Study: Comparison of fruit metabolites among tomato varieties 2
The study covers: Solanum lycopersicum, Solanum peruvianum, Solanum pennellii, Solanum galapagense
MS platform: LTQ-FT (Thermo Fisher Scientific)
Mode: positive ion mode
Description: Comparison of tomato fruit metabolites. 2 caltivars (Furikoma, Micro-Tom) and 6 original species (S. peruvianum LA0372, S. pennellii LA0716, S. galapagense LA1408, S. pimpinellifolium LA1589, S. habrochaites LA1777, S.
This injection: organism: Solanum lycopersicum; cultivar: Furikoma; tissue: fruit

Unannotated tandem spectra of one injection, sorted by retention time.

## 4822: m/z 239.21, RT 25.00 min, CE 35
strong (>30%): 208.27
medium (5-30%): 133.20 179.20 183.11 207.02 211.20 221.22
weak (<5%): 163.21 177.01 181.30 195.28 198.07 203.11 230.27

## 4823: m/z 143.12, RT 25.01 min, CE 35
strong (>30%): 102.08 125.06
medium (5-30%): 71.09 97.09 101.33 107.16 122.56 131.48
weak (<5%): 99.06 114.94 120.17 134.18

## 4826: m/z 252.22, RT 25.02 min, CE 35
strong (>30%): 207.17

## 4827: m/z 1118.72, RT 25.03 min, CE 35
strong (>30%): 987.07 1100.78

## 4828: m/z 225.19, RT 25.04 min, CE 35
strong (>30%): 184.04 196.98 207.05 208.12 209.05
medium (5-30%): 100.14 105.19 147.08 161.07 182.99 186.99 189.09 190.00 198.91
weak (<5%): 109.14 127.00 149.18 151.35 153.32 158.95 166.65 210.41

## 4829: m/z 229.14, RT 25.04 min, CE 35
strong (>30%): 211.11
medium (5-30%): 105.07 130.18 135.17 147.09 151.24 163.20 207.11 212.10 220.02
weak (<5%): 83.13 109.18 158.21 171.25 175.14 183.25 184.86

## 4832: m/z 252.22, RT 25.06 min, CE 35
strong (>30%): 207.12

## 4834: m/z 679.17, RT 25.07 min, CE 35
strong (>30%): 319.09 337.15 499.19 647.27 661.09
medium (5-30%): 281.21 387.13 389.26 395.17 431.01 432.29 440.96 465.65 467.00 471.27 490.00 521.91 621.65 643.35 662.32 666.00 666.75

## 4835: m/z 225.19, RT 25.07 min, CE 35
strong (>30%): 183.77 207.04 208.13 209.12
medium (5-30%): 100.03 105.11 147.19 161.05 189.09 197.04 199.02
weak (<5%): 123.18 139.28 159.02 179.09 180.05 211.13 216.20

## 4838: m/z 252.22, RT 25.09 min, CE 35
strong (>30%): 207.12

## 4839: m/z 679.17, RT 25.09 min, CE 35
strong (>30%): 337.23 499.09 647.01 660.89 662.22
medium (5-30%): 283.27 288.66 319.06 361.19 385.44 455.36 464.37 517.05 522.43 525.32 563.20 575.64 586.82 596.15 634.96 649.32 657.83

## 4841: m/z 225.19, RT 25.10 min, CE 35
strong (>30%): 208.13
medium (5-30%): 183.07 183.91 189.21 197.11 207.07 209.04
weak (<5%): 100.21 105.18 109.14 146.97 160.99 188.60 199.06 210.37 215.83

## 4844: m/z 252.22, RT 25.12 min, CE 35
strong (>30%): 207.20
weak (<5%): 234.39

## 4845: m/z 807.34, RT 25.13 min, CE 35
strong (>30%): 757.16 775.18 789.15
medium (5-30%): 613.31 634.26 645.11 652.18 666.23 684.31 695.33 721.19 731.24 739.17 771.29
weak (<5%): 608.27

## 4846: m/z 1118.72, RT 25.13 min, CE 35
strong (>30%): 934.34 1012.43 1100.46

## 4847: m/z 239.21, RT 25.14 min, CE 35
strong (>30%): 202.08 207.39 208.24 221.14
medium (5-30%): 88.99 133.13 147.17 153.06 161.13 166.96 168.40 169.28 177.04 185.08 193.09 197.17 198.08 203.02 204.26 211.17 229.58 230.24

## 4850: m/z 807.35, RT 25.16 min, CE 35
strong (>30%): 757.17 775.16 789.15
medium (5-30%): 613.16 634.20 645.10 652.12 666.18 684.17 721.27 731.29 739.26 771.24
weak (<5%): 695.29 753.21

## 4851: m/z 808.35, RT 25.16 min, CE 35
strong (>30%): 758.30 776.11 790.15
medium (5-30%): 609.13 614.20 635.24 646.24 653.00 685.35 696.25 722.29 732.34 740.28 757.57 780.35
weak (<5%): 754.12 772.25

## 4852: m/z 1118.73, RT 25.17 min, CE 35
strong (>30%): 552.29 1073.58 1100.44

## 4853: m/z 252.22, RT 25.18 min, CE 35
strong (>30%): 207.03
weak (<5%): 151.13 234.23

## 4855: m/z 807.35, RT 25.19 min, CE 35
strong (>30%): 757.19 775.17 789.15
medium (5-30%): 613.26 634.21 645.13 652.22 666.34 684.19 695.31 721.23 731.16 739.24 771.21
weak (<5%): 636.31 753.27

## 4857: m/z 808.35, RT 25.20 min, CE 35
strong (>30%): 758.26 776.18 790.13
medium (5-30%): 613.13 614.19 646.21 653.33 667.22 685.24 696.27 722.08 732.27 740.18 780.34
weak (<5%): 609.36 635.01 637.24 680.38 762.19 772.22 791.27

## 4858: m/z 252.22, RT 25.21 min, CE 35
strong (>30%): 207.19

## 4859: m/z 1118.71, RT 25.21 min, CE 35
strong (>30%): 874.11 1100.70
medium (5-30%): 393.42 1059.43

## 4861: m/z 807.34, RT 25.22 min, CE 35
strong (>30%): 757.18 775.27 789.16
medium (5-30%): 613.21 634.11 645.30 652.27 666.04 684.16 721.13 731.25 739.04 771.19
weak (<5%): 636.39 695.24 713.18 753.16

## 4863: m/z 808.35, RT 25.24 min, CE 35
strong (>30%): 758.21 776.22 790.24
medium (5-30%): 614.23 646.04 653.14 667.12 685.23 696.42 732.20 740.33 780.51 791.31
weak (<5%): 609.27 613.47 635.37 645.07 680.36 698.58 722.31 772.42

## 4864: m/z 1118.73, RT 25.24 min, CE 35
strong (>30%): 539.22 622.50 929.50 956.29
medium (5-30%): 485.33 1061.10

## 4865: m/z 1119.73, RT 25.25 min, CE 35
strong (>30%): 809.26 957.55 1004.54

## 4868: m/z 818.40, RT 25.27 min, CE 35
strong (>30%): 679.77 736.24 777.79 786.58
medium (5-30%): 472.36 666.03 680.39 722.57 736.98 744.28 769.12 778.56 800.89 801.61 808.48
weak (<5%): 571.37 642.25 688.05 727.61 787.82

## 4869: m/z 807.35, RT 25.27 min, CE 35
strong (>30%): 757.19 775.09 789.16
medium (5-30%): 613.26 644.54 645.31 652.33 666.39 684.34 731.18 753.33 771.21
weak (<5%): 616.09 634.30 636.43 721.24

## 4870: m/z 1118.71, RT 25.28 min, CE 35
strong (>30%): 487.25 542.19 1110.53

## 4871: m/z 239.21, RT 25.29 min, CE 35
strong (>30%): 133.19 195.31 197.96 207.98 211.13 221.25
medium (5-30%): 87.19 89.06 113.12 131.25 169.02 174.05 175.91 193.16 197.26 199.13 202.20 202.92 206.19 222.92 224.75 229.98

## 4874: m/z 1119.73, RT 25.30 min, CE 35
strong (>30%): 610.65 782.30 1031.69 1101.58

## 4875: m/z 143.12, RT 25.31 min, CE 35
strong (>30%): 101.98 125.04
medium (5-30%): 97.14 107.13 122.63
weak (<5%): 71.11 119.98 131.26 143.04

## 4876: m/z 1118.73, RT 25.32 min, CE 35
strong (>30%): 989.28 1089.43 1100.39
medium (5-30%): 793.48

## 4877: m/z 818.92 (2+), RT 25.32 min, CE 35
strong (>30%): 680.00 736.53 744.41 778.03 786.42 787.03 1164.49 1165.51
medium (5-30%): 666.10 680.90 722.60 737.42 779.02 796.02 801.07 801.93 808.42 994.41 1065.44 1221.41 1222.40 1358.53

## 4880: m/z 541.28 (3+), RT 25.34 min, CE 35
strong (>30%): 736.50
medium (5-30%): 491.34 509.67 525.63 680.06
weak (<5%): 497.75

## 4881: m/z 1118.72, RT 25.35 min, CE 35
strong (>30%): 487.30 579.93

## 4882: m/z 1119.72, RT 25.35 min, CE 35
strong (>30%): 941.15 1020.84 1032.40

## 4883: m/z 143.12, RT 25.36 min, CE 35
strong (>30%): 101.99 125.06
medium (5-30%): 71.12 97.16 122.66
weak (<5%): 99.10 107.14 134.09

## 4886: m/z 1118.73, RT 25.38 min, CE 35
strong (>30%): 620.29 1007.92

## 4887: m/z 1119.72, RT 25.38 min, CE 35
strong (>30%): 1065.08 1102.28
medium (5-30%): 893.10 1101.52

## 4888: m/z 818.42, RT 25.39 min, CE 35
strong (>30%): 679.73 680.42 736.24 736.98 744.39 777.78 778.44 786.38 787.00
medium (5-30%): 472.26 571.35 642.45 665.88 666.55 673.99 687.98 722.37 727.69 796.05 800.75 801.56 808.39

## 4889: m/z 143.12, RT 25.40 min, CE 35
strong (>30%): 102.00 125.06
medium (5-30%): 97.16 122.65
weak (<5%): 68.89 71.15 107.11 115.07 121.97 131.49

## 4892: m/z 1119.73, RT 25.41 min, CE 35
strong (>30%): 422.64 485.40 796.31 1004.97 1007.31

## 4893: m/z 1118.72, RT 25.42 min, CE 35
strong (>30%): 784.85 822.25 956.35 1059.89

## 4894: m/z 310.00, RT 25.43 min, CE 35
strong (>30%): 246.05 267.91 281.98
medium (5-30%): 177.07 202.03 204.01 209.16 244.06 247.13
weak (<5%): 208.08 225.02 245.10

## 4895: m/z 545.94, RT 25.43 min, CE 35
strong (>30%): 404.63 472.25 483.71 489.19 497.79 524.77 533.20 534.45
medium (5-30%): 286.97 349.25 396.09 405.73 414.91 455.21 474.65 475.34 480.48 491.34 509.28 518.85 528.53 532.07

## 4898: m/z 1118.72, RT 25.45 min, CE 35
strong (>30%): 441.22

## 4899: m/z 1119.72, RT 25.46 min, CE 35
strong (>30%): 819.33 830.69 909.19 986.11 1079.40 1083.09 1101.40
medium (5-30%): 471.30 1065.63

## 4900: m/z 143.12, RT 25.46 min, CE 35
strong (>30%): 102.08 125.13
medium (5-30%): 71.18 97.17 98.97 107.18 122.46 134.13
weak (<5%): 115.05 131.53

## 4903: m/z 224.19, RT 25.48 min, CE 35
strong (>30%): 207.16 208.14
medium (5-30%): 151.96 153.15 160.99 178.07 182.72 189.20 195.98 197.05 206.20
weak (<5%): 188.09 190.26 193.22 209.90

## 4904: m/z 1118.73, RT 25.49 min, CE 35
strong (>30%): 517.53 666.34 1005.30 1100.55

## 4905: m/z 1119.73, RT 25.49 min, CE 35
strong (>30%): 485.20 1087.42

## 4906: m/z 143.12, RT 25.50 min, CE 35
strong (>30%): 102.04 125.01
medium (5-30%): 71.15 97.20 107.25 115.11 122.57 131.51
weak (<5%): 85.12 99.09 120.15 134.14

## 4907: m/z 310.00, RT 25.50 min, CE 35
strong (>30%): 246.01 268.03 281.99
medium (5-30%): 202.00 204.04 209.14 244.02 245.14 247.12
weak (<5%): 175.02 177.08 208.02 211.14

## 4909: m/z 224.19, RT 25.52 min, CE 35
strong (>30%): 183.08 189.02 207.24
medium (5-30%): 159.25 161.18 177.00 178.24 179.99 182.15 186.98 188.10 190.21 196.95 199.25 206.12 208.23 210.14
weak (<5%): 115.07 135.94 148.10 168.11 209.30

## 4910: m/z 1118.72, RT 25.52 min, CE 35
strong (>30%): 829.51 906.54 1086.51
medium (5-30%): 682.57 1088.07

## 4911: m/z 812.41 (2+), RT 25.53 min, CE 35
strong (>30%): 680.56 681.42 737.10 737.95
medium (5-30%): 666.19 667.15 723.72 729.08 789.29 790.01 794.65 803.05 1067.40 1165.51 1166.56 1167.59 1222.54 1224.51
weak (<5%): 667.92 723.02 1066.47 1068.51

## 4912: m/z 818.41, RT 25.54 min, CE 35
strong (>30%): 736.51 777.78 786.57
medium (5-30%): 472.26 571.23 642.22 665.84 666.47 679.75 680.45 687.86 722.18 722.98 744.39 778.55 801.12 808.39
weak (<5%): 308.26 727.69 745.05 764.46 795.58
